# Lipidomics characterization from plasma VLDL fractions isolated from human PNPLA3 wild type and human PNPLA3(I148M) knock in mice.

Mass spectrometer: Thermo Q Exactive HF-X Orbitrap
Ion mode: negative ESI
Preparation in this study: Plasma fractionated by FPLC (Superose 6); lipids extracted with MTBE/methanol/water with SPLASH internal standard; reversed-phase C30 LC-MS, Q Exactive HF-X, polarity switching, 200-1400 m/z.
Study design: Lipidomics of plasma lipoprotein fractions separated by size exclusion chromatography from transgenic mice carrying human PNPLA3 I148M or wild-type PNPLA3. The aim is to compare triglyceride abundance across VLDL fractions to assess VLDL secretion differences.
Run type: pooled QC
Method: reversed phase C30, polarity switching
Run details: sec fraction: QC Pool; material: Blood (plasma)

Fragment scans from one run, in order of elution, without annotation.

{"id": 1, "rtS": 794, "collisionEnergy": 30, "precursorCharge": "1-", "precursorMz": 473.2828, "msms": {"473.2823": 100,"391.7374": 4,"341.7238": 4,"199.0563": 4,"134.8723": 3}}

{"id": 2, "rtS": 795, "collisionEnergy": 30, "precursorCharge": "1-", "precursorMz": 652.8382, "msms": {"603.9351": 40,"586.4636": 42,"158.9746": 44,"115.9196": 100,"100.9325": 41,"91.9397": 29,"68.0603": 35}}

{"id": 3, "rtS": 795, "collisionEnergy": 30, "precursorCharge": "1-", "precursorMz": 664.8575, "msms": {"549.2986": 37,"208.9556": 36,"162.1511": 35,"158.9744": 84,"155.0745": 34,"115.9197": 97,"100.9325": 100,"95.8747": 32,"66.0333": 35,"61.9873": 44}}

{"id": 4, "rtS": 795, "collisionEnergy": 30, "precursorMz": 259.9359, "msms": {"259.9360": 100,"210.7623": 21,"126.9039": 9,"67.9007": 6}}

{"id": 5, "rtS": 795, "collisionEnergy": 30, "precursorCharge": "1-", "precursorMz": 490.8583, "msms": {"210.2669": 100,"141.0790": 10,"57.8930": 12}}

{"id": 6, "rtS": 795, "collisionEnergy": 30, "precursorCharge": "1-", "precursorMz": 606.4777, "msms": {"527.9431": 59,"514.9186": 57,"459.6897": 53,"313.1373": 50,"275.8684": 55,"210.2539": 100,"204.1779": 57,"186.0964": 52,"61.9873": 65}}

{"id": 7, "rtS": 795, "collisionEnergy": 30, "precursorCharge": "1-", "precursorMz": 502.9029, "msms": {"387.7744": 100,"303.0068": 96,"257.2030": 76,"175.0231": 82,"162.1320": 77,"140.0610": 82,"136.8568": 84}}

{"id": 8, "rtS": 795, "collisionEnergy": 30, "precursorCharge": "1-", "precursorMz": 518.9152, "msms": {"510.3512": 10,"499.0837": 9,"451.4942": 9,"445.2223": 9,"421.8080": 10,"318.9218": 9,"211.0003": 19,"210.9869": 100,"195.9079": 10,"166.1891": 10,"158.9741": 8,"127.0613": 9}}

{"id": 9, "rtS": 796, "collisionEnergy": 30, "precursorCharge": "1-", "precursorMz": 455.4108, "msms": {"455.4102": 100,"381.1899": 8,"378.0940": 7,"365.3792": 7,"326.7654": 7,"307.3029": 6,"292.0325": 6,"272.8690": 6,"259.3132": 5,"245.0571": 7,"242.7369": 5,"170.0832": 6,"165.8066": 7,"117.8675": 6,"66.0528": 5,"59.0127": 8}}

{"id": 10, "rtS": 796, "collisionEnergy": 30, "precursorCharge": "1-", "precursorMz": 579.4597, "msms": {"375.7661": 78,"354.3934": 63,"288.3023": 58,"218.0570": 68,"87.9457": 59,"59.0126": 100,"54.0354": 59}}

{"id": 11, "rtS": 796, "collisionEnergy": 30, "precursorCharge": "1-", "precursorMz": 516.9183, "msms": {"514.1547": 100,"440.9607": 82,"317.0644": 83,"183.9789": 82,"63.0105": 80}}

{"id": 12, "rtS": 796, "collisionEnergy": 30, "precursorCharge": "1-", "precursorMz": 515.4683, "msms": {"457.9598": 100,"213.8638": 91,"195.1688": 90,"181.0148": 82,"124.0858": 84,"59.0124": 85}}

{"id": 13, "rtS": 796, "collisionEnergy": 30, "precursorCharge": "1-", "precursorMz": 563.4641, "msms": {"432.7029": 30,"302.5976": 51,"285.6671": 29,"238.7138": 32,"219.9078": 29,"214.5733": 50,"214.5622": 100,"210.4132": 30,"210.4047": 33,"210.3851": 44,"190.7026": 32,"176.4059": 29,"131.4699": 27,"113.4747": 28,"105.9901": 26,"88.4170": 26,"87.2908": 28,"82.2280": 29,"69.2366": 26}}

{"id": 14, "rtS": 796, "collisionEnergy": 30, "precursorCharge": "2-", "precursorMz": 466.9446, "msms": {"866.5573": 10,"656.7450": 10,"542.1708": 9,"437.4355": 47,"423.4211": 100,"395.3879": 14,"393.6511": 11,"381.1099": 11,"333.9535": 10,"322.7010": 10,"302.5966": 34,"273.6490": 9,"272.6241": 9,"221.3463": 8,"210.4961": 83,"210.4832": 42,"200.3101": 8,"192.5017": 9,"178.6458": 9,"95.9466": 11,"87.0441": 28,"74.0061": 9}}

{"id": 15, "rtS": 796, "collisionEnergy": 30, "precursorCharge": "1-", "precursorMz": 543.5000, "msms": {"517.0814": 62,"507.4111": 69,"497.2360": 72,"424.2136": 69,"266.7497": 62,"261.7562": 75,"244.1498": 67,"210.7575": 100,"206.7674": 68,"183.8810": 62,"98.0112": 58,"65.0500": 66}}

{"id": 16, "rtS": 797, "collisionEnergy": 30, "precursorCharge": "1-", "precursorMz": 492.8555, "msms": {"464.1069": 91,"456.4287": 99,"420.9862": 85,"338.6874": 100,"251.3038": 81,"246.2044": 90,"189.0798": 85,"112.9620": 94,"83.9209": 83}}

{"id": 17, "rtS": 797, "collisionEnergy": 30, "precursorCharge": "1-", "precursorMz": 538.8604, "msms": {"410.3733": 8,"317.8261": 8,"303.9626": 7,"268.2083": 7,"224.0731": 8,"210.9655": 100,"173.9901": 9,"122.9297": 8,"59.0128": 14}}

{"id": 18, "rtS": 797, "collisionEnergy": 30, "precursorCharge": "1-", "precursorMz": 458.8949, "msms": {"211.1449": 100,"158.1230": 8,"144.1374": 9,"77.9787": 7,"54.9873": 8}}

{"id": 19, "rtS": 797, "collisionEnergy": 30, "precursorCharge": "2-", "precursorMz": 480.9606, "msms": {"451.4524": 100,"409.3111": 41,"326.8287": 18,"302.6030": 26,"268.9969": 20,"214.7119": 81,"214.7003": 38,"193.4992": 17,"162.0897": 17,"143.8984": 17,"95.5295": 18,"85.6146": 18,"78.5889": 16,"77.1875": 17,"73.0282": 22,"71.1490": 18}}

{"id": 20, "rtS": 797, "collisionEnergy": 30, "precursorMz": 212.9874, "msms": {"206.1388": 4,"205.1779": 4,"169.1227": 5,"168.9885": 34,"166.9934": 5,"165.1122": 5,"152.9857": 5,"132.0314": 4,"128.0092": 100,"118.9233": 28,"112.9846": 9,"108.0338": 4,"69.0107": 4,"61.9870": 4}}

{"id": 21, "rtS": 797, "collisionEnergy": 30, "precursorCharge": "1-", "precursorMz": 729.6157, "msms": {"681.3636": 100,"495.8369": 86,"385.1667": 83,"379.4322": 78,"93.0538": 74,"58.9721": 70}}

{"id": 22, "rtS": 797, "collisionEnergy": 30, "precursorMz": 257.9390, "msms": {"257.9390": 100,"153.1946": 2,"128.0090": 9,"104.1373": 2,"84.0135": 2}}

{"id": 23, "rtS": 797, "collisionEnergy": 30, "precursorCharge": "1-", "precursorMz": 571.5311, "msms": {"336.6241": 8,"321.6194": 8,"302.6003": 32,"210.4608": 100,"210.4489": 21,"196.6627": 7,"177.8735": 7,"170.6599": 6,"162.0781": 7,"104.3300": 7,"94.3058": 7,"72.5428": 7,"70.4432": 7,"61.9873": 9,"60.3427": 7,"56.6696": 6,"53.3802": 7}}

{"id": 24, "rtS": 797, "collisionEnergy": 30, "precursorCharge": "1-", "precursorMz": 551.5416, "msms": {"551.5416": 98,"507.5166": 61,"378.2569": 51,"248.2791": 44,"233.7566": 42,"228.0866": 47,"220.8269": 48,"59.0128": 100}}

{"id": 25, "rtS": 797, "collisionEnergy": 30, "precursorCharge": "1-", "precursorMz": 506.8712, "msms": {"502.7491": 77,"437.0045": 66,"405.0159": 87,"284.9748": 100,"63.0598": 62,"56.9990": 59}}

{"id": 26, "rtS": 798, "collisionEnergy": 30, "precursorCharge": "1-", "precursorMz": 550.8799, "msms": {"462.2716": 77,"351.2622": 88,"255.9889": 88,"204.9691": 74,"203.0753": 81,"110.1408": 72,"108.8923": 77,"59.0128": 100}}

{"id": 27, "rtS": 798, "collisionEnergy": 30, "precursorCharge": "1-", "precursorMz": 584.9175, "msms": {"538.6121": 51,"393.4649": 42,"217.2717": 46,"200.2351": 44,"158.9744": 64,"115.9195": 100,"100.9326": 54,"91.1078": 39,"55.0201": 43}}

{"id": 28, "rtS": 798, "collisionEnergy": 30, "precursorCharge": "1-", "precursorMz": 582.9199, "msms": {"421.7913": 71,"389.6517": 69,"269.2041": 87,"93.0168": 100,"73.8750": 66}}

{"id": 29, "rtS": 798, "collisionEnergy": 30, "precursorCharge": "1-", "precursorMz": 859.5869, "msms": {"694.4061": 9,"620.8187": 7,"603.9046": 9,"448.4034": 8,"310.2811": 8,"270.8139": 7,"210.9855": 29,"210.9726": 47,"158.9746": 98,"141.0969": 7,"140.0572": 6,"115.9197": 100,"100.9325": 85,"97.0633": 7,"90.0601": 6}}

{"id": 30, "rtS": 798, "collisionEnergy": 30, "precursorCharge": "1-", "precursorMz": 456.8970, "msms": {"434.7223": 66,"318.8547": 60,"311.2166": 60,"228.2357": 66,"226.1532": 69,"93.0167": 100}}

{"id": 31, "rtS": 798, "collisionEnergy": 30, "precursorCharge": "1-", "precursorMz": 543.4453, "msms": {"425.9733": 85,"374.2511": 94,"367.9090": 79,"224.2149": 84,"218.9213": 91,"162.1519": 80,"162.0671": 94,"150.1553": 82,"142.0473": 75,"76.0694": 90,"72.9574": 100,"72.0620": 78}}

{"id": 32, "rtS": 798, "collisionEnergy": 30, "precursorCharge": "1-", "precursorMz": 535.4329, "msms": {"394.1278": 89,"383.1939": 91,"233.2414": 73,"196.0781": 100,"167.9007": 84,"139.1552": 83}}

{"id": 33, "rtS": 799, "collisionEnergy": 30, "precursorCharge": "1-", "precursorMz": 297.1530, "msms": {"297.1529": 100,"281.0164": 2,"264.9844": 2,"232.9241": 2,"229.2195": 2,"188.0063": 1,"147.9323": 1,"73.0787": 1,"61.0234": 1}}

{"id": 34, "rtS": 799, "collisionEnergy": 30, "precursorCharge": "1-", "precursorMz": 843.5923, "msms": {"795.9799": 10,"633.7614": 14,"625.3643": 13,"443.3189": 11,"355.3200": 11,"303.3009": 11,"158.9747": 91,"142.1339": 14,"131.8302": 10,"122.0269": 11,"115.9197": 100,"107.9650": 9,"100.9325": 74,"83.9425": 10,"76.0424": 12,"60.0057": 11}}

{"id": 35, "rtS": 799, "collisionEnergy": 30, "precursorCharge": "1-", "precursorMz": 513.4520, "msms": {"513.4495": 100,"453.7161": 15,"369.8382": 17,"321.0699": 15,"151.1203": 15,"131.1539": 18,"93.0165": 38,"91.0209": 31,"88.9960": 15}}

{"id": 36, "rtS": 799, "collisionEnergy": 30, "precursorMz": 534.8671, "msms": {"495.3996": 92,"315.1141": 94,"143.1020": 94,"92.1024": 100,"66.9033": 78}}

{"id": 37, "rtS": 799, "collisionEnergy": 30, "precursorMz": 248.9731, "msms": {"248.9731": 100,"112.9846": 1}}

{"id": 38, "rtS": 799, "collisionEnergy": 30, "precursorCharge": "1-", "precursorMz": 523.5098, "msms": {"523.5099": 69,"493.4983": 41,"469.7980": 13,"442.2959": 15,"343.7593": 11,"325.7118": 11,"298.9390": 11,"271.0727": 10,"252.9813": 15,"212.1363": 100,"113.0451": 12,"107.9885": 12,"103.1360": 12,"99.0064": 11,"91.0210": 16,"61.9872": 24,"59.0127": 94}}

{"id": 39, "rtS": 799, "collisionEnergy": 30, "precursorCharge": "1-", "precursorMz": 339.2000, "msms": {"339.2000": 100,"301.1713": 3,"170.7999": 3,"166.8786": 3,"165.1896": 3,"62.9625": 3,"53.0407": 3}}

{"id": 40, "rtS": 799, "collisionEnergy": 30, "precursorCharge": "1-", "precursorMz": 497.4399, "msms": {"483.8531": 15,"481.4086": 100,"146.0603": 13,"111.0033": 13,"91.0209": 42,"58.0086": 13}}
